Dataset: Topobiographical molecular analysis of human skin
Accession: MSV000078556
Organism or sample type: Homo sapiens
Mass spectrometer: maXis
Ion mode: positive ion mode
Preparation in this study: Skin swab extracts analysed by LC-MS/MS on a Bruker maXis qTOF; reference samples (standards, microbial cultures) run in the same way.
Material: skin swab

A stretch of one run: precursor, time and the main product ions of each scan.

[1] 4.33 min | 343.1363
strong (>30%): 105.0310 163.0731
medium (5-30%): 125.0949 137.0889 147.0787 164.0755 165.0560 211.1332 237.0990 291.1866 293.2056 309.2112 341.1897
weak (<5%): 133.0661 151.1378 176.0743 189.0864 207.1443 239.1177 254.1436 269.0988 271.1639 271.1999 275.0805 291.1930 311.2222 317.1628 327.1687

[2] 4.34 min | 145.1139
strong (>30%): 103.0744 117.0876
medium (5-30%): 97.0989 104.0112 104.0793 105.0682 109.0981 115.0759 116.0749 118.0907 119.0812 127.1116

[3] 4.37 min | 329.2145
strong (>30%): 139.1101 149.0579 173.1116 293.2078 311.2196
medium (5-30%): 99.0764 105.0309 117.0674 120.0988 125.0578 129.0195 153.0627 155.1060 156.1042 157.1193 189.1126 211.1343 240.1363 257.1932 263.0343 275.1940 275.2519 287.2579 294.2067 295.2223 310.1627 312.2229 313.1848

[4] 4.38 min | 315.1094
strong (>30%): 105.0320 149.0580
medium (5-30%): 108.0854 123.1178 125.0979 134.0610 138.9903 150.0588 151.0702 155.1381 157.0882 159.0328 162.1316 172.1002 173.1163 177.0892 179.0042 207.0270 211.2073 231.2183 237.0954 245.0912 277.1698 282.1055 290.1259 295.2291 301.1397 313.1619

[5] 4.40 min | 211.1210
strong (>30%): 149.0586 193.1200
medium (5-30%): 95.0466 99.0405 105.0327 105.0653 113.0946 119.0843 121.0629 124.0815 125.0912 133.0592 133.1011 135.0757 135.1162 138.0963 139.1075 147.1137 151.1086 157.0973 163.0406 163.1128 169.1009 175.1075 175.1548 186.0873 201.0661 209.1501

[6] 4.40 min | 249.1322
strong (>30%): 117.0872 121.0687 179.0281 190.9957 239.0839 247.1282
medium (5-30%): 139.0723 147.1172 149.0455 151.1060 152.0606 163.1103 175.0698 185.1258 195.0616 196.1015 220.0911 230.0951 234.1510 237.0990 239.1239 242.1215 247.0870

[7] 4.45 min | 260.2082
strong (>30%): 106.0844 199.1658
medium (5-30%): 97.9917 105.0275 105.0642 141.1220 142.0423 143.9657 145.0292 147.0401 148.0496 149.0625 149.1297 155.1408 165.0841 206.0842 215.1086 217.1478 219.1337 223.0418 223.0685 223.1219 227.0563 231.0975 235.0982 238.1074 242.2082 258.0795

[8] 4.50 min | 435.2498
strong (>30%): 433.2544
medium (5-30%): 138.1336 147.1123 156.0979 161.0953 167.1082 197.0603 215.0179 215.0996 222.1369 233.0751 240.1116 245.1329 253.0796 263.1664 265.1278 277.0590 279.1577 280.1984 331.1832 377.1543 400.2392 416.7008 417.2376 419.2493 433.0544 433.1673 433.2883

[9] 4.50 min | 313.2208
strong (>30%): 105.0318 149.0574
medium (5-30%): 97.9326 105.0693 117.0820 118.0680 125.0577 127.1126 149.0915 150.0620 155.1009 165.1248 169.1177 179.1041 185.1094 186.0547 199.1310 222.0450 224.0820 226.1193 257.1807 275.1976 276.1992 277.2115 289.1411 293.2101 295.0262 295.2234

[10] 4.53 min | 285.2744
strong (>30%): 240.2298
medium (5-30%): 241.2330
weak (<5%): 91.0516 103.0725 104.0740 109.0984 125.0956 156.0656 171.1104 181.1223 185.0364 201.1590 213.1144 233.0630 235.0846 240.2873 241.2755 242.0750 242.1307 242.2312 247.1309 247.1935 247.2403 248.2417 265.1408 268.1308 269.1736 283.1600

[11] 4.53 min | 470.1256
strong (>30%): 105.0295 111.0529 131.0805 133.1004 144.0801 153.0846 159.1129 171.0220 171.0914 171.1156 233.0766 260.1274 261.1060 262.1136 267.0803 275.2122 293.1680 303.0781 317.1732 335.1241 353.2366 361.1121 369.0820 381.2350 395.2550 433.3063 453.3436 455.2780

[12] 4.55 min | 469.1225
strong (>30%): 109.1399 127.0757 129.0398 131.0850 145.0961 149.0613 165.0916 189.0497 194.0825 209.0658 210.1221 233.0727 239.1541 249.1424 261.1086 277.1582 296.1370 321.1619 348.1809 367.1098 367.1479 425.3450 435.2637 451.1260 466.1857 466.2888 466.3188 467.2516
